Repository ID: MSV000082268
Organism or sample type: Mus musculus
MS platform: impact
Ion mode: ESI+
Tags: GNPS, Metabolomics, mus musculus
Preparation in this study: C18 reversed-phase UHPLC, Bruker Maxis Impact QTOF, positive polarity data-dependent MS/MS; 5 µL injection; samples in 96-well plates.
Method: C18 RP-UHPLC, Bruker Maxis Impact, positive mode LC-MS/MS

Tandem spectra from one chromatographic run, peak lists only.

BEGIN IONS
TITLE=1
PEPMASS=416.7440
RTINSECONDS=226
72.078 11
86.093 66
112.083 11
115.082 15
120.077 100
121.078 10
129.098 49
136.070 26
143.112 19
157.092 28
158.088 9
159.086 19
171.107 30
175.115 15
177.096 47
205.091 20
228.128 16
229.146 9
231.142 10
271.168 54
287.141 16
301.143 45
344.162 20
345.163 8
362.172 8
379.198 19
414.224 58
415.221 13
END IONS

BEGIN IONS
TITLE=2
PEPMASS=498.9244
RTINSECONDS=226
70.063 7
84.078 5
120.077 100
121.080 10
129.098 29
141.097 13
169.092 15
186.118 15
199.102 13
217.127 25
218.130 5
219.142 36
220.146 7
227.096 27
245.121 12
247.137 15
258.137 9
276.147 7
316.156 5
318.173 4
326.161 13
333.181 5
374.161 4
461.258 10
462.222 5
467.241 8
467.742 4
END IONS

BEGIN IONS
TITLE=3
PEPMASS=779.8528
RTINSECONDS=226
86.093 9
120.077 29
136.071 27
157.092 11
166.081 9
182.075 7
183.144 8
185.086 20
211.138 6
226.112 7
233.158 100
234.161 12
235.137 21
245.179 22
253.111 19
261.152 100
262.155 12
263.131 10
268.158 6
332.151 6
350.161 77
351.165 18
369.203 7
392.243 53
393.247 9
421.196 8
497.258 11
660.317 7
END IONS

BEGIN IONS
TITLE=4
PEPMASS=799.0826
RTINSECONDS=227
86.093 10
120.076 21
136.071 10
166.080 20
169.127 18
185.159 26
197.122 11
213.153 13
226.111 17
233.121 26
233.159 20
237.116 16
261.116 19
261.152 21
279.126 100
280.129 19
310.202 7
354.205 10
358.201 9
365.178 6
414.225 38
425.240 10
436.220 13
521.264 6
524.306 12
539.234 25
540.237 9
601.318 7
END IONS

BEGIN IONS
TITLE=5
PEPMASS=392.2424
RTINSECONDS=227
86.093 17
120.076 100
121.079 10
233.157 21
245.178 6
END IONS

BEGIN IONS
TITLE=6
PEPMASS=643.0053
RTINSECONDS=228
86.093 18
101.068 10
127.082 12
129.098 18
136.071 100
155.076 31
159.086 10
175.112 17
181.092 10
183.143 26
211.137 19
240.163 13
249.152 52
250.153 12
256.136 12
266.106 17
268.157 21
277.146 15
292.120 14
310.203 9
339.227 10
351.192 26
367.221 10
379.185 15
464.740 20
465.241 15
478.248 9
530.325 23
END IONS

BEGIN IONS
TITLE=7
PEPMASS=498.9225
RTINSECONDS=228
70.063 12
84.078 5
86.093 6
103.051 5
110.067 6
120.076 100
121.081 10
129.097 32
136.070 8
141.095 11
169.090 11
186.117 15
199.102 13
201.115 5
217.127 17
219.142 28
220.145 6
227.095 19
228.098 4
240.127 5
245.122 7
247.135 12
251.139 5
258.136 6
326.161 13
333.177 4
461.255 8
467.240 7
END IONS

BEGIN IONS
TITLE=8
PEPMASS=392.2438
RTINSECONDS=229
86.094 16
120.077 100
121.080 9
233.158 17
245.179 5
END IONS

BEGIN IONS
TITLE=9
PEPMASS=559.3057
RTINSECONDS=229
72.079 17
86.094 41
120.077 32
129.099 20
136.071 100
183.106 10
183.144 20
185.159 98
186.161 15
200.133 12
213.153 28
216.090 14
217.127 17
226.075 11
228.127 27
230.106 18
235.138 11
244.086 41
253.160 11
299.128 16
305.151 18
322.177 26
327.127 10
357.168 12
358.125 25
435.257 27
471.203 11
548.339 12
END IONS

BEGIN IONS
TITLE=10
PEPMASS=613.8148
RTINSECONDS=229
70.062 6
86.093 7
110.068 9
120.077 11
136.071 28
155.076 18
156.072 43
173.123 90
174.126 9
183.144 11
201.117 100
202.121 11
217.127 25
235.137 9
245.122 15
252.127 11
300.183 36
301.186 6
337.214 33
338.216 6
365.208 26
366.205 22
382.695 7
383.202 5
423.221 18
464.227 9
520.273 86
521.275 26
END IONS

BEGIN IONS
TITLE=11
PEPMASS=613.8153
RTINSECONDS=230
70.063 6
86.093 6
110.067 10
120.076 11
129.098 8
136.071 29
155.077 21
156.072 40
173.123 92
174.126 11
183.143 14
201.118 100
202.121 13
217.127 23
235.138 11
245.121 14
252.128 11
261.115 6
300.184 35
301.188 6
337.215 35
338.217 8
365.209 26
366.204 21
382.697 7
423.223 16
520.273 74
521.277 30
END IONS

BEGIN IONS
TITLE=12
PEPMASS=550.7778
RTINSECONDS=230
70.063 21
86.093 12
110.068 10
115.081 9
120.077 23
129.098 20
136.071 57
155.077 36
183.144 37
213.081 22
217.128 30
226.112 11
230.107 100
231.113 24
233.159 7
235.138 21
240.162 9
244.086 6
245.122 19
251.147 7
252.128 22
263.131 11
337.215 46
338.216 11
365.209 27
366.212 7
399.192 12
519.301 7
END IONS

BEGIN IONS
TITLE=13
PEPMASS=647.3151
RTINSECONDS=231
70.063 33
84.042 43
84.077 29
86.093 72
101.068 28
102.052 20
110.068 42
115.083 22
120.076 18
129.098 100
132.098 50
136.072 66
159.086 22
169.131 19
183.145 19
197.123 42
198.117 24
201.099 18
217.128 29
226.113 44
229.093 24
233.146 21
242.143 32
243.127 84
253.158 22
506.327 20
515.334 25
515.836 19
END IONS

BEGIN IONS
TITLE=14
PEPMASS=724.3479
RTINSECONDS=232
86.093 20
120.076 12
132.097 17
169.128 54
187.138 19
197.122 49
198.081 12
215.132 24
216.091 17
217.127 12
233.142 100
234.146 13
245.120 16
285.111 18
326.161 72
327.162 21
328.157 14
346.166 16
457.195 15
475.205 23
542.735 30
543.236 21
551.740 16
552.241 13
570.276 22
658.804 16
659.305 13
671.320 17
END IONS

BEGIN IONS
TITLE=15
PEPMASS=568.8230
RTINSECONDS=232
84.041 12
84.078 11
86.093 16
101.067 11
120.076 16
129.097 22
132.098 14
136.071 100
137.074 15
159.084 6
181.127 7
183.143 27
197.158 10
211.138 19
212.137 7
231.162 9
235.137 7
247.135 9
264.128 8
283.136 9
292.159 8
339.192 36
340.193 9
372.214 7
387.228 11
405.238 37
406.240 10
502.258 14
END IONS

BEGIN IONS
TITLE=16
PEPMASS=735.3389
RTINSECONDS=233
70.064 8
86.093 14
120.076 14
129.097 6
132.098 9
136.070 9
169.128 100
170.131 15
187.139 6
197.122 63
198.125 7
213.118 20
215.132 9
217.128 8
233.143 31
326.161 56
327.164 12
346.165 6
475.206 5
495.882 8
542.734 6
562.730 7
572.760 10
573.263 5
669.791 5
670.311 7
671.324 6
735.338 59
END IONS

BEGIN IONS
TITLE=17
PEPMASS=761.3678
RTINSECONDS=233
120.076 34
159.107 33
187.101 22
226.111 26
269.097 44
278.140 24
295.131 42
296.150 27
323.160 64
363.166 23
380.159 54
392.179 100
393.182 25
395.214 28
397.152 44
410.189 45
485.224 51
485.725 30
533.749 25
632.795 24
640.345 48
673.319 48
682.328 46
682.830 41
747.845 44
748.348 41
748.847 25
759.309 29
END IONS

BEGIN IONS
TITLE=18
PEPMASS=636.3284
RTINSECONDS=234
70.062 9
86.093 6
120.076 4
130.046 7
136.071 9
147.071 11
228.127 10
229.085 6
233.121 12
243.101 11
246.136 5
256.136 5
261.114 6
279.125 100
280.128 15
284.129 7
340.115 4
342.166 6
357.140 11
359.193 8
390.164 7
470.220 9
487.180 5
504.203 8
600.258 6
612.363 7
617.283 12
END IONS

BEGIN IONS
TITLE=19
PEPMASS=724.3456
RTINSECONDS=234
86.092 47
120.076 34
129.097 27
132.097 17
136.071 70
169.127 80
173.121 17
187.136 20
197.122 59
198.082 16
201.116 18
215.131 29
216.092 20
217.126 17
226.109 18
233.141 100
234.143 17
245.120 22
285.109 22
326.159 84
327.161 18
328.154 20
346.164 25
457.194 21
475.205 24
542.732 29
543.233 19
658.796 17
END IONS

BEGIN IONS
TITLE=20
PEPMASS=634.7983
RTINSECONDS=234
70.063 10
86.093 6
120.076 6
136.070 9
147.071 6
228.126 10
229.085 7
233.120 11
243.101 11
261.116 6
279.124 100
280.128 17
325.141 5
340.114 5
342.167 7
357.140 12
359.191 8
390.164 6
470.219 9
504.204 7
600.258 5
612.363 4
617.284 11
618.286 4
END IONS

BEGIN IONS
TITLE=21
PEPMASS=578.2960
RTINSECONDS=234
70.063 10
84.041 6
86.093 32
101.066 7
104.050 9
120.076 100
121.079 12
129.097 37
136.070 97
137.074 11
165.048 9
166.080 26
182.074 15
183.143 26
207.107 7
211.138 10
215.131 43
216.136 9
243.125 36
244.126 9
247.100 10
249.152 14
267.140 20
277.147 8
292.120 14
293.105 9
295.137 8
299.130 9
END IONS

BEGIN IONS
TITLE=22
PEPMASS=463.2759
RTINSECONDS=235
86.093 21
120.076 100
121.079 9
191.111 85
192.114 12
219.105 34
220.108 5
233.157 10
245.177 19
END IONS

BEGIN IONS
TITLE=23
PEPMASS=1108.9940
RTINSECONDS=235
183.143 13
184.101 5
211.136 21
212.095 33
309.145 5
316.139 8
318.171 6
413.189 6
415.220 81
416.223 19
422.226 11
527.228 10
546.256 9
624.278 5
737.357 8
845.381 13
845.883 11
846.384 5
950.926 51
951.428 45
951.929 26
952.430 12
952.930 5
1006.452 6
1006.952 6
1007.460 7
1007.963 5
1108.995 100
END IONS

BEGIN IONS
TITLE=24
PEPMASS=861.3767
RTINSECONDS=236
120.076 4
136.070 18
157.091 10
166.080 5
183.143 5
185.085 23
253.110 17
268.156 4
299.129 39
300.132 7
327.123 52
328.126 11
332.148 5
350.159 100
351.163 21
369.201 6
421.194 10
426.188 15
497.254 9
660.313 6
794.380 4
END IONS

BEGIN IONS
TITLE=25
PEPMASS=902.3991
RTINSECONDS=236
120.076 13
136.070 6
199.101 6
207.105 9
227.095 20
235.099 36
236.102 4
243.126 5
261.134 4
283.134 7
337.143 4
358.185 100
359.188 19
382.163 46
383.166 11
517.226 6
521.243 18
522.246 5
545.220 9
902.399 11
END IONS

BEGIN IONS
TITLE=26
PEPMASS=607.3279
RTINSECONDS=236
70.062 6
86.093 21
104.048 13
120.076 100
121.079 8
123.039 5
129.097 16
136.070 38
165.048 28
169.126 6
182.074 29
183.142 41
201.098 6
211.136 15
216.127 12
217.129 9
229.091 6
233.157 96
234.160 13
261.151 56
262.154 9
295.154 8
298.165 10
342.174 8
397.222 6
503.295 8
567.322 19
567.824 10
END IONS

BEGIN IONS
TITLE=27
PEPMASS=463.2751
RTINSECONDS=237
86.093 23
120.076 100
121.079 10
191.111 78
192.114 11
219.104 30
233.156 9
245.177 17
END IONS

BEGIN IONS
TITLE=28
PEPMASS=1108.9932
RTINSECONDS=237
183.142 15
184.101 5
205.090 5
211.136 22
212.095 36
309.144 5
316.139 9
318.170 7
413.188 7
415.219 90
416.222 21
422.225 12
527.227 10
546.255 10
624.276 6
737.357 9
845.380 14
845.882 11
846.382 6
950.924 51
951.426 44
951.927 26
952.428 12
1006.450 6
1006.951 6
1007.458 7
1007.962 5
1108.993 100
END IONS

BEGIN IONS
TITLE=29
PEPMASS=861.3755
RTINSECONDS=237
120.075 5
136.070 19
157.091 11
166.080 5
183.142 5
185.085 24
253.109 16
268.155 5
299.128 39
300.131 8
327.122 53
328.125 12
332.149 5
350.158 100
351.162 21
369.201 6
421.192 8
426.187 15
497.254 8
660.310 6
END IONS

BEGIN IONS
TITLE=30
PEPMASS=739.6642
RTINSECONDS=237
70.062 6
86.092 15
129.097 9
146.053 14
159.085 18
167.075 8
175.064 6
183.142 31
184.100 12
188.064 100
189.067 13
203.059 13
205.089 41
206.093 5
211.136 18
212.095 53
213.099 7
226.109 5
288.146 5
309.143 8
316.137 8
318.169 10
325.175 5
394.231 4
415.219 22
416.222 5
422.225 9
462.219 5
END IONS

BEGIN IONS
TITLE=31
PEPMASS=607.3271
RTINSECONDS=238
70.063 11
84.078 8
86.093 24
104.048 14
120.076 100
121.079 10
129.097 29
136.069 43
165.048 22
169.127 12
182.074 29
183.142 39
201.098 8
211.136 12
216.129 10
217.125 13
229.090 9
229.147 14
233.156 86
234.159 14
245.122 8
261.150 49
262.156 9
295.155 8
298.166 8
397.226 8
567.320 13
567.824 10
END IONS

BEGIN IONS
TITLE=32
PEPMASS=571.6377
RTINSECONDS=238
70.061 18
86.092 62
110.065 100
115.079 28
120.073 46
136.068 52
165.045 28
166.051 29
182.070 26
187.134 25
199.170 62
226.107 32
227.165 39
237.122 52
252.096 75
253.153 30
331.705 33
332.205 22
347.165 26
350.200 27
351.159 54
354.195 21
365.174 31
435.286 19
463.281 31
464.238 48
532.296 19
549.322 19
END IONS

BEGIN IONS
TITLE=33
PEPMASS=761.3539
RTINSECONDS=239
120.074 40
159.105 30
269.094 46
295.125 42
296.143 23
323.154 58
363.158 27
380.152 46
392.173 100
393.175 23
395.208 24
397.143 38
410.183 51
471.219 23
485.214 47
485.718 25
526.244 28
533.738 24
623.779 23
632.783 28
640.333 48
673.309 54
682.316 51
682.817 37
747.833 49
748.335 40
748.832 24
759.296 23
END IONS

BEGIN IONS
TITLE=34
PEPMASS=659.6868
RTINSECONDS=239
86.091 18
101.065 16
129.095 87
130.058 35
132.094 9
159.083 100
160.086 11
187.076 10
200.129 30
204.102 12
231.158 23
298.103 18
315.130 17
425.727 13
439.723 50
440.225 25
496.263 30
496.764 16
539.284 27
539.786 18
540.286 10
552.803 10
595.824 27
596.326 20
616.829 11
617.329 13
652.360 19
652.862 15
END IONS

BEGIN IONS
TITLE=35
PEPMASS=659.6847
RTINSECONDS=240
84.039 11
86.091 19
101.065 17
129.094 88
130.057 34
159.083 100
160.086 12
183.103 11
187.076 11
200.128 32
204.102 12
231.157 19
242.137 11
298.102 19
315.128 19
425.724 12
439.722 50
440.224 21
496.261 30
496.763 20
539.283 29
539.784 18
552.800 10
595.821 27
596.322 21
616.826 12
652.361 18
652.862 12
END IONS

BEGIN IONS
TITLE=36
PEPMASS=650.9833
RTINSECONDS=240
70.061 7
120.073 100
121.077 10
129.094 15
141.094 15
169.088 21
186.113 6
199.096 18
217.122 35
218.125 6
219.137 94
220.140 15
227.090 40
240.121 5
243.121 7
244.079 5
245.115 21
247.131 49
248.134 8
316.146 5
318.165 8
326.153 20
333.173 6
374.150 5
445.219 5
471.199 4
473.214 6
544.932 7
END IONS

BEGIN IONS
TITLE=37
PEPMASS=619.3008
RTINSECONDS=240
120.074 73
121.077 7
141.094 9
169.088 14
199.096 9
204.123 15
217.122 32
219.137 100
220.140 16
227.090 37
245.115 20
247.131 57
248.133 10
298.159 6
318.164 10
326.154 32
327.156 6
338.668 6
351.184 25
374.151 8
445.220 8
450.248 12
460.723 18
461.224 10
471.199 7
473.214 10
496.240 11
496.741 8
END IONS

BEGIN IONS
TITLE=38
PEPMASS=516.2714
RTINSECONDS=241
126.014 100
133.093 10
145.093 9
147.108 18
159.107 25
161.124 23
173.122 15
175.102 9
175.138 11
177.116 9
185.121 12
199.136 16
208.052 31
213.151 16
241.146 8
300.110 13
309.240 12
314.123 9
319.224 34
320.228 9
337.234 84
338.237 29
355.245 36
462.242 89
463.244 29
464.241 10
480.251 36
481.255 11
END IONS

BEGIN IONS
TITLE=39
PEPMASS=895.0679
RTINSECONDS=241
120.073 18
159.103 14
187.097 15
212.127 15
226.106 14
231.157 12
295.124 19
296.145 15
313.133 13
323.154 47
382.188 12
392.171 69
393.172 15
395.207 22
410.181 44
491.234 32
509.243 12
526.242 25
543.283 17
580.724 18
638.273 12
640.331 100
641.334 37
673.301 20
685.788 21
686.287 16
882.886 19
883.388 20
END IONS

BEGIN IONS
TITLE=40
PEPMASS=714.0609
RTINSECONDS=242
84.042 8
86.094 14
101.068 18
129.099 100
130.062 31
132.097 10
136.072 18
159.088 98
160.091 12
187.082 9
200.135 31
204.109 13
207.108 13
231.165 24
235.102 8
242.144 11
298.113 24
315.140 23
341.212 8
363.195 10
439.738 11
503.784 9
620.832 51
621.333 36
621.834 15
677.372 45
677.873 34
678.375 14
END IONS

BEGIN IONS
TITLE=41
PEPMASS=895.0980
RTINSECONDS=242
120.078 20
159.109 15
187.104 17
212.136 15
226.114 16
231.166 12
295.135 18
296.153 15
313.144 14
323.165 47
392.186 65
393.187 14
395.220 23
410.195 46
491.250 29
509.261 12
526.261 23
543.302 16
580.744 18
601.323 48
640.354 100
641.356 35
673.327 19
685.810 20
686.310 15
882.919 17
883.419 17
883.920 11
END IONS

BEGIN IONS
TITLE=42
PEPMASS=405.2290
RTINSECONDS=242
70.063 7
86.094 21
98.022 9
112.085 16
113.068 9
113.105 10
120.077 100
121.082 13
138.087 12
141.099 20
155.114 34
157.106 8
166.083 30
183.109 14
185.097 8
200.135 28
209.161 11
211.142 10
217.131 9
237.155 11
253.161 70
254.162 9
259.151 15
270.186 13
280.168 8
305.153 18
313.150 19
322.179 11
END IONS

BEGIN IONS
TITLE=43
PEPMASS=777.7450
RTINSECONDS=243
86.094 9
126.019 34
131.115 10
136.073 17
183.144 5
225.119 7
242.145 28
249.154 8
277.148 8
292.126 6
319.237 5
337.245 19
338.249 6
351.197 4
355.256 18
356.257 5
405.205 14
406.204 4
462.258 54
463.262 22
464.258 7
464.745 5
480.268 100
481.271 48
482.270 14
498.280 9
499.287 4
530.331 7
END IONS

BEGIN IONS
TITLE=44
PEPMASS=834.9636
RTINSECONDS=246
136.076 69
137.079 7
169.135 25
181.098 48
197.129 22
229.156 66
230.159 10
258.110 15
264.135 10
275.103 18
292.131 100
293.133 16
310.214 11
326.172 6
404.149 8
421.174 63
422.177 15
518.227 6
617.295 9
624.880 29
625.382 24
625.883 10
686.402 8
689.402 10
689.903 7
730.384 12
731.385 6
834.963 58
END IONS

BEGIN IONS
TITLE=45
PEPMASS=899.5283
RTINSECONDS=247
101.071 16
227.104 17
227.177 14
242.151 13
298.120 13
315.147 56
326.173 19
339.204 14
355.236 90
356.238 17
359.231 12
414.216 22
426.181 18
443.207 24
491.253 53
541.317 32
545.312 24
556.293 15
558.342 12
640.374 12
655.359 18
669.376 49
670.378 20
673.371 12
735.375 41
768.445 60
769.449 30
899.534 100
END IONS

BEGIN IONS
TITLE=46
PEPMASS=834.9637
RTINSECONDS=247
120.080 16
129.102 10
136.076 96
137.080 12
169.133 30
181.097 44
197.130 27
227.103 12
229.156 73
258.111 18
264.137 12
275.104 16
292.131 100
293.132 21
310.212 11
404.153 10
421.173 53
422.179 17
442.200 14
617.299 14
624.881 29
625.381 23
625.880 10
689.399 11
689.906 11
730.381 15
784.433 12
834.966 60
END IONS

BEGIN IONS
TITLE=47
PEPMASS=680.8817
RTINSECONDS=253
70.065 6
110.071 9
171.077 5
183.150 4
189.087 9
217.083 18
223.156 4
229.156 100
230.159 15
251.151 6
316.152 4
365.195 5
494.238 4
559.240 5
672.326 6
END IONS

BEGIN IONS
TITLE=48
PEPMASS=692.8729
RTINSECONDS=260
120.081 89
121.084 9
199.108 7
204.135 11
217.135 18
219.150 8
227.104 32
245.130 16
247.145 8
267.151 100
268.154 22
295.146 99
296.149 21
326.173 31
351.205 19
374.173 6
394.215 29
395.218 8
445.247 6
450.274 9
460.750 9
461.252 6
465.253 7
471.227 9
473.242 8
570.296 7
676.370 43
677.374 17
END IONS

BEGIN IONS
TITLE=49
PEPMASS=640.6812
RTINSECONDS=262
86.097 4
119.050 6
136.076 100
137.079 10
147.044 7
169.136 9
181.098 31
182.101 4
197.129 5
230.113 4
258.078 6
264.137 4
275.104 6
292.132 23
421.178 6
END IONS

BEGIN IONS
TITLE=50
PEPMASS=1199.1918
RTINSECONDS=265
136.076 7
181.097 4
231.171 5
292.131 20
421.175 22
422.178 5
441.310 13
617.297 5
730.380 9
730.957 8
731.457 7
795.479 4
825.955 7
826.459 9
882.500 9
883.000 9
883.503 5
941.040 97
941.542 100
942.042 55
942.543 24
943.046 7
1151.704 6
END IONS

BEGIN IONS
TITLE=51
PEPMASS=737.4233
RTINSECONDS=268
70.065 9
110.071 11
171.077 7
183.150 60
184.153 7
189.088 14
211.145 54
212.148 7
217.083 35
245.187 18
251.152 10
316.153 12
342.241 100
343.244 22
445.195 7
461.291 8
461.738 12
494.240 7
510.265 9
559.240 10
566.807 12
567.309 8
607.324 10
615.333 22
615.835 17
616.336 7
672.325 12
706.393 7
END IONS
